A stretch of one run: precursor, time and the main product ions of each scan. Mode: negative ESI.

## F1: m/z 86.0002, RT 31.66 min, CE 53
ions <- data.frame(mz = c(86.0001, 60.5610, 57.2205),
  intensity = c(1000, 196, 190))

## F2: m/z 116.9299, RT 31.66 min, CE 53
ions <- data.frame(mz = c(116.9302, 99.9264, 85.1693, 79.8014, 73.0296, 50.7562),
  intensity = c(1000, 844, 175, 165, 397, 144))

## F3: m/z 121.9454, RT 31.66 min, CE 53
ions <- data.frame(mz = c(107.6352, 98.3505, 81.6795, 79.3352, 72.7602, 62.5982, 61.9883, 59.8805, 55.1483, 50.4770),
  intensity = c(198, 145, 195, 149, 153, 161, 1000, 141, 141, 149))

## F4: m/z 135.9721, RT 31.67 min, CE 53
ions <- data.frame(mz = c(64.8549),
  intensity = c(1000))

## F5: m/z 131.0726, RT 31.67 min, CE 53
ions <- data.frame(mz = c(111.9610, 91.9745, 82.1092, 76.3193, 73.3339, 60.1221, 59.1865, 54.5353),
  intensity = c(554, 1000, 447, 521, 476, 449, 452, 502))

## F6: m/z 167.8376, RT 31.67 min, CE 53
ions <- data.frame(mz = c(132.8693, 129.2161, 84.6587, 75.4279, 52.7674, 51.3906),
  intensity = c(1000, 581, 543, 524, 540, 506))

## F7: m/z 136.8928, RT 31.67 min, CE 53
ions <- data.frame(mz = c(136.8927, 93.0354, 91.9734),
  intensity = c(1000, 819, 628))

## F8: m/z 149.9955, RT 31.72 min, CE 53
ions <- data.frame(mz = c(73.8175, 54.0141, 51.5645),
  intensity = c(991, 993, 1000))

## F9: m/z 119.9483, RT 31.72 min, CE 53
ions <- data.frame(mz = c(98.5069, 93.7406, 83.7186, 68.8167, 61.9883),
  intensity = c(75, 69, 67, 63, 1000))

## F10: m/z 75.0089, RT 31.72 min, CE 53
ions <- data.frame(mz = c(75.0090, 60.1865),
  intensity = c(1000, 505))

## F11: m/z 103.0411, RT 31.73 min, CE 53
ions <- data.frame(mz = c(82.4048, 71.2421, 68.1750, 67.4540, 63.0248, 57.0633, 50.5628),
  intensity = c(905, 809, 890, 1000, 874, 755, 813))

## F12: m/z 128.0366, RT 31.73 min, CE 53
ions <- data.frame(mz = c(128.0369, 107.3652, 98.3290, 97.9514),
  intensity = c(1000, 593, 631, 599))

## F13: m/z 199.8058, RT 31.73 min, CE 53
ions <- data.frame(mz = c(175.3140, 162.8408, 159.3415, 106.4736, 91.9732, 90.3758, 84.7943, 82.9281),
  intensity = c(557, 749, 714, 545, 1000, 782, 578, 540))

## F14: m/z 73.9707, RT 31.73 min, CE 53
ions <- data.frame(mz = c(70.9692, 56.4569, 53.1963, 52.6563, 50.1540),
  intensity = c(1000, 911, 956, 859, 994))

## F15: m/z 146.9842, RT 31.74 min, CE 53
ions <- data.frame(mz = c(140.1571, 61.9883),
  intensity = c(32, 1000))

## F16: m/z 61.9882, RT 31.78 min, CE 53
ions <- data.frame(mz = c(61.9882),
  intensity = c(1000))

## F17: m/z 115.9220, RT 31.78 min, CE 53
ions <- data.frame(mz = c(109.3863, 71.5852, 61.3635),
  intensity = c(967, 1000, 864))

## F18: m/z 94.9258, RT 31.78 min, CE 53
ions <- data.frame(mz = c(86.2410, 60.2275, 59.8050, 54.6162, 50.7858),
  intensity = c(1000, 872, 921, 757, 880))

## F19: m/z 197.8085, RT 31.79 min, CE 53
ions <- data.frame(mz = c(197.8087, 162.8399, 148.6456, 132.5846, 116.4362, 83.8141, 67.5323, 61.7270, 54.2991, 53.7586),
  intensity = c(666, 1000, 553, 550, 474, 454, 419, 472, 382, 389))

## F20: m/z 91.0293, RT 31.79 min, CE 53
ions <- data.frame(mz = c(75.8847, 59.0244, 51.0401),
  intensity = c(1000, 966, 924))

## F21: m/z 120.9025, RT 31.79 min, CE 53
ions <- data.frame(mz = c(118.7911, 88.7715, 64.6069),
  intensity = c(995, 1000, 888))

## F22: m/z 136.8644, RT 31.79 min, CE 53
ions <- data.frame(mz = c(136.8643, 93.0353, 86.9727),
  intensity = c(1000, 717, 466))

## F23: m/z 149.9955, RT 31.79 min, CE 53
ions <- data.frame(mz = c(120.3823, 111.7673, 63.0992, 60.4415),
  intensity = c(958, 1000, 824, 905))

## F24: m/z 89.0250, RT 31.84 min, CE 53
ions <- data.frame(mz = c(89.0251, 87.0094, 71.0139),
  intensity = c(1000, 20, 28))

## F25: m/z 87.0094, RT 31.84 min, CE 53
ions <- data.frame(mz = c(85.4479, 82.2633, 76.1613, 69.4639, 64.4176, 56.9089, 56.1820, 51.5965),
  intensity = c(995, 1000, 981, 912, 962, 935, 771, 810))

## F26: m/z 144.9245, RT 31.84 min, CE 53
ions <- data.frame(mz = c(91.9744, 66.2615, 64.1310, 55.6868, 52.8808),
  intensity = c(1000, 896, 778, 880, 810))

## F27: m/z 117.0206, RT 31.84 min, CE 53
ions <- data.frame(mz = c(99.9268, 91.9753, 67.0023),
  intensity = c(1000, 237, 172))

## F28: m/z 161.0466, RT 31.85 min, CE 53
ions <- data.frame(mz = c(153.3412, 138.7729, 109.4190, 105.0228, 87.1357, 70.9498),
  intensity = c(925, 1000, 857, 841, 875, 811))

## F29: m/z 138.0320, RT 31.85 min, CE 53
ions <- data.frame(mz = c(91.9749, 81.3737, 74.2436, 70.6890, 60.1718, 58.3173),
  intensity = c(1000, 645, 634, 665, 616, 594))

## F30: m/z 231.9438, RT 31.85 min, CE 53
ions <- data.frame(mz = c(192.8265, 124.1071, 96.4905, 63.9100),
  intensity = c(915, 818, 1000, 685))

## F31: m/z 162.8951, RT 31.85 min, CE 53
ions <- data.frame(mz = c(137.1048, 112.0829, 91.9765, 80.1009, 61.9884),
  intensity = c(851, 838, 1000, 898, 977))

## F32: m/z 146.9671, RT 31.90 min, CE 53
ions <- data.frame(mz = c(61.9883),
  intensity = c(1000))

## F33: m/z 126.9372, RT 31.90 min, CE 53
ions <- data.frame(mz = c(82.9469, 81.0516, 74.5306),
  intensity = c(1000, 844, 723))

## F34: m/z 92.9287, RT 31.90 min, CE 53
ions <- data.frame(mz = c(83.1974, 71.2774, 65.0143, 61.3221, 55.7771),
  intensity = c(807, 729, 1000, 827, 681))

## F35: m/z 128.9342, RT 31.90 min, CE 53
ions <- data.frame(mz = c(122.0071, 112.9702, 92.0948, 76.9324),
  intensity = c(994, 947, 869, 1000))

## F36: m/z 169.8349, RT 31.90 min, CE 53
ions <- data.frame(mz = c(143.2875, 134.8669, 75.7312, 70.7773, 66.0993, 61.9614, 60.1142, 55.8571, 52.6400),
  intensity = c(774, 1000, 768, 667, 609, 725, 636, 614, 610))

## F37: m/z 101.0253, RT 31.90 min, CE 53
ions <- data.frame(mz = c(74.6221, 61.9148, 53.2221, 51.3349, 50.8757, 50.1041),
  intensity = c(1000, 826, 928, 866, 845, 990))

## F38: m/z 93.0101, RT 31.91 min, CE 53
ions <- data.frame(mz = c(93.0100, 78.6998, 57.6860, 55.9999),
  intensity = c(1000, 407, 427, 367))

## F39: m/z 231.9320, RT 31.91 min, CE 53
ions <- data.frame(mz = c(123.4428, 91.3889, 77.1222, 65.9994, 61.9883, 51.5774, 50.9936),
  intensity = c(1000, 852, 841, 887, 874, 698, 675))

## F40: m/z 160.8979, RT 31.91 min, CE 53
ions <- data.frame(mz = c(120.8382, 76.3987, 74.7414, 70.2589, 53.1497),
  intensity = c(1000, 793, 970, 779, 702))

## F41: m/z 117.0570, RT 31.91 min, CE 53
ions <- data.frame(mz = c(99.9268, 94.7590, 93.8519, 71.3813, 68.1424, 65.2022, 59.6466, 53.4307, 52.7381),
  intensity = c(1000, 200, 242, 204, 215, 203, 190, 290, 192))

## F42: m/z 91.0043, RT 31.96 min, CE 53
ions <- data.frame(mz = c(65.2907, 59.7700, 52.5184),
  intensity = c(846, 856, 1000))

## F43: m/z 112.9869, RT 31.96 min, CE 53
ions <- data.frame(mz = c(105.2721, 90.0808, 75.7119, 68.9958, 58.5219, 58.0183, 54.8548),
  intensity = c(158, 211, 169, 1000, 186, 150, 155))

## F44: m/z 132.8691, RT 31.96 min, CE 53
ions <- data.frame(mz = c(132.8694, 108.7436, 80.6407, 78.6987, 77.3730, 66.7856, 63.3037, 55.2109),
  intensity = c(1000, 186, 180, 176, 211, 191, 160, 178))

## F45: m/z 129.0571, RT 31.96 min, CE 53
ions <- data.frame(mz = c(118.2806, 88.1647, 62.8786, 59.4665, 59.2408, 54.3531, 51.0132),
  intensity = c(810, 659, 669, 653, 697, 638, 1000))

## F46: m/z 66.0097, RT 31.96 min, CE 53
ions <- data.frame(mz = c(66.0098, 65.6787),
  intensity = c(1000, 46))

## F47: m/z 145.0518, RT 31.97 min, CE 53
ions <- data.frame(mz = c(112.4546, 101.7907, 91.1637, 88.3943, 74.9903, 62.3314, 60.7082, 57.4098, 53.3371, 51.7391),
  intensity = c(1000, 667, 681, 656, 698, 685, 666, 603, 561, 560))

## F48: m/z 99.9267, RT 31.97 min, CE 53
ions <- data.frame(mz = c(73.8092, 64.8407, 51.2168),
  intensity = c(917, 1000, 869))

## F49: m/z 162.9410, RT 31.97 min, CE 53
ions <- data.frame(mz = c(148.2262, 117.4200, 70.1684, 66.3091, 64.8336, 61.9882, 61.5551, 56.3260),
  intensity = c(640, 623, 562, 529, 529, 1000, 599, 534))

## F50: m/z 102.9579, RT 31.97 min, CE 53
ions <- data.frame(mz = c(97.8484, 86.6112, 57.6817, 52.0857),
  intensity = c(875, 1000, 911, 707))

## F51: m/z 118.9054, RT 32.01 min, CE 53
ions <- data.frame(mz = c(111.4340, 94.9834, 91.8573, 85.4286, 81.2786, 74.5985, 73.9930, 73.7787),
  intensity = c(878, 882, 1000, 681, 707, 694, 770, 853))

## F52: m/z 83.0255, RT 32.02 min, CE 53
ions <- data.frame(mz = c(83.0257, 67.0438, 59.5014),
  intensity = c(1000, 265, 298))

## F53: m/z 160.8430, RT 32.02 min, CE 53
ions <- data.frame(mz = c(160.8441, 97.1951, 77.8344),
  intensity = c(1000, 705, 603))

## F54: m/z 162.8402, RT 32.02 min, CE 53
ions <- data.frame(mz = c(162.8407, 148.9219, 75.9915, 74.9344, 55.0092),
  intensity = c(1000, 840, 723, 670, 632))

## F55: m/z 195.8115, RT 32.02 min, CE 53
ions <- data.frame(mz = c(181.0755, 160.8432, 72.9303, 56.0628),
  intensity = c(571, 1000, 520, 442))

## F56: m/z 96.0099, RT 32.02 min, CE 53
ions <- data.frame(mz = c(77.0387, 68.0140, 65.9784, 51.9300, 50.0033),
  intensity = c(398, 1000, 400, 351, 346))

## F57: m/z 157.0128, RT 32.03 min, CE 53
ions <- data.frame(mz = c(124.4804, 89.0250, 80.2147, 70.8251, 69.5244, 64.3077, 56.1200, 55.8677, 53.5053),
  intensity = c(831, 1000, 812, 774, 813, 768, 750, 871, 676))

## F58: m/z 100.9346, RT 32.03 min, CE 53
ions <- data.frame(mz = c(72.9846, 72.9496, 65.9312),
  intensity = c(961, 1000, 938))

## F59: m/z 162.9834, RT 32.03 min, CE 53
ions <- data.frame(mz = c(101.1086, 91.9758, 57.0008),
  intensity = c(711, 1000, 731))

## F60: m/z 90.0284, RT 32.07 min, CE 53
ions <- data.frame(mz = c(90.0285, 77.5315, 66.2645, 63.2607),
  intensity = c(1000, 224, 188, 172))

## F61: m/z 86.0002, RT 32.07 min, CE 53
ions <- data.frame(mz = c(86.0003, 65.7007, 65.2465, 65.0331, 58.7986, 56.7878, 51.1943),
  intensity = c(1000, 208, 187, 226, 189, 213, 166))

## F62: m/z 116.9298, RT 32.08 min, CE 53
ions <- data.frame(mz = c(116.9299, 99.9268, 73.0297, 70.8918),
  intensity = c(863, 1000, 210, 194))

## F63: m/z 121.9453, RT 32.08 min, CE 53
ions <- data.frame(mz = c(89.3625, 89.2486, 71.3383, 61.9883, 59.8582, 59.7389),
  intensity = c(125, 143, 135, 1000, 132, 117))

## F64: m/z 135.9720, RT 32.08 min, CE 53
ions <- data.frame(mz = c(108.0755, 106.4544, 90.6362, 89.7977),
  intensity = c(901, 1000, 824, 940))

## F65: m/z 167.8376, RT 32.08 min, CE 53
ions <- data.frame(mz = c(165.0795, 111.9432, 103.2095, 85.4038, 79.0734, 69.4321, 69.2837, 66.1785, 62.5715),
  intensity = c(923, 830, 1000, 847, 742, 767, 710, 863, 771))

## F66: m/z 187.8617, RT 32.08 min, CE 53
ions <- data.frame(mz = c(136.4601, 128.6673, 124.3407, 103.0034, 96.5994, 91.5858, 88.9185, 76.0541, 73.4841, 70.7090, 68.5397, 63.1975, 60.2682, 50.8927),
  intensity = c(981, 979, 943, 817, 1000, 848, 871, 903, 871, 976, 820, 955, 834, 791))

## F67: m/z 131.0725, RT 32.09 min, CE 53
ions <- data.frame(mz = c(89.6232, 86.6532, 63.9293, 57.9336),
  intensity = c(861, 872, 816, 1000))

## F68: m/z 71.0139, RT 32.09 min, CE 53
ions <- data.frame(mz = c(71.0139, 60.3318),
  intensity = c(1000, 727))

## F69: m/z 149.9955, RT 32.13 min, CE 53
ions <- data.frame(mz = c(123.6690, 77.8498, 75.4971, 67.7628, 57.4595, 53.8061),
  intensity = c(846, 1000, 823, 909, 822, 744))

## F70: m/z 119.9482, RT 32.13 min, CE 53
ions <- data.frame(mz = c(74.4752, 69.6842, 61.9883, 60.2311, 57.8270),
  intensity = c(74, 68, 1000, 61, 86))

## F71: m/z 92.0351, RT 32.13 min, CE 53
ions <- data.frame(mz = c(92.0355, 87.5034, 70.4446, 68.0710, 59.2951, 50.9406, 50.7281),
  intensity = c(1000, 324, 295, 340, 278, 312, 264))

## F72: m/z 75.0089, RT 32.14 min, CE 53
ions <- data.frame(mz = c(75.0092, 57.4001),
  intensity = c(1000, 325))

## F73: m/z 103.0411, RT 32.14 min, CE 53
ions <- data.frame(mz = c(103.0421, 90.2390, 86.5299, 81.8100, 73.0296, 62.2759, 57.0858),
  intensity = c(907, 669, 858, 667, 1000, 629, 617))

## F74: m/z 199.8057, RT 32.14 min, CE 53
ions <- data.frame(mz = c(119.0875, 107.8783, 80.1059, 61.9882, 52.0308),
  intensity = c(835, 1000, 799, 847, 691))

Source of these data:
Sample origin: Rattus norvegicus
Instrument: Thermo Q Exactive Orbitrap
Study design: Untargeted serum metabolomics of rats tested the effect of chronic social isolation, a depression model, and of chronic fluoxetine treatment. Group-housed control and isolated rats received fluoxetine or saline vehicle for 3 weeks.
Sample: dose: 15 mg/kg/day; health: control (group housed); treatment: fluoxetine; material: serum; time: 3 weeks treatment
Title: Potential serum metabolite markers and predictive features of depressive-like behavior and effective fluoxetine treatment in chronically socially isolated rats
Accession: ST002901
